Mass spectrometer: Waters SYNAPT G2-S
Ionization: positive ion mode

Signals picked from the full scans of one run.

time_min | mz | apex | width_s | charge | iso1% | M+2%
12.89 | 115.770 | 9.7e2 | 19 | - | - | -
12.90 | 182.634 | 7.1e2 | 8 | - | - | -
12.93 | 115.697 | 6.5e2 | 13 | - | - | -
12.95 | 573.184 | 7.6e2 | 13 | - | - | -
12.95 | 182.658 | 6.2e2 | 21 | - | - | -
12.97 | 115.906 | 6.5e2 | 20 | - | - | -
12.98 | 115.690 | 8.4e2 | 9 | - | - | -
12.98 | 115.778 | 7.0e2 | 16 | - | - | -
12.98 | 182.682 | 7.0e2 | 19 | - | - | -
12.98 | 810.364 | 6.3e2 | 21 | - | - | -
13.00 | 833.232 | 9.1e2 | 9 | - | - | -
13.00 | 182.182 | 7.7e2 | 8 | - | - | -
13.00 | 115.626 | 7.2e2 | 12 | - | - | -
13.02 | 124.022 | 7.0e2 | 23 | - | - | -
13.03 | 182.695 | 6.4e2 | 7 | - | - | -
13.07 | 557.212 | 7.8e2 | 40 | - | - | -
13.09 | 430.155 | 8.2e2 | 23 | - | - | -
13.09 | 659.221 | 7.0e2 | 44 | - | - | -
13.10 | 182.672 | 6.6e2 | 8 | - | - | -
13.10 | 115.942 | 6.2e2 | 13 | - | - | -
13.12 | 115.826 | 9.0e2 | 18 | - | - | -
13.12 | 115.835 | 6.9e2 | 16 | - | - | -
13.15 | 115.782 | 8.8e2 | 9 | - | - | -
13.15 | 288.084 | 6.2e2 | 29 | - | - | -
13.20 | 115.792 | 9.4e2 | 7 | - | - | -
13.25 | 124.023 | 7.2e2 | 26 | - | - | -
13.27 | 810.363 | 7.9e2 | 27 | - | - | -
13.30 | 115.760 | 6.1e2 | 16 | - | - | -
13.34 | 115.418 | 9.2e2 | 7 | - | - | -
13.35 | 834.233 | 7.6e2 | 8 | - | - | -
13.41 | 115.729 | 8.3e2 | 14 | - | - | -
13.41 | 643.247 | 6.5e2 | 24 | - | - | -
13.42 | 115.788 | 6.9e2 | 13 | - | - | -
13.47 | 115.756 | 7.2e2 | 11 | - | - | -
13.74 | 487.149 | 1.2e3 | 21 | - | - | -
13.74 | 430.154 | 8.3e2 | 19 | - | - | -
13.74 | 300.109 | 6.9e2 | 22 | - | - | -
13.75 | 315.080 | 3.1e3 | 60 | - | - | -
13.75 | 385.141 | 1.8e3 | 68 | 1 | 27 | -
13.75 | 298.143 | 9.6e2 | 31 | - | - | -
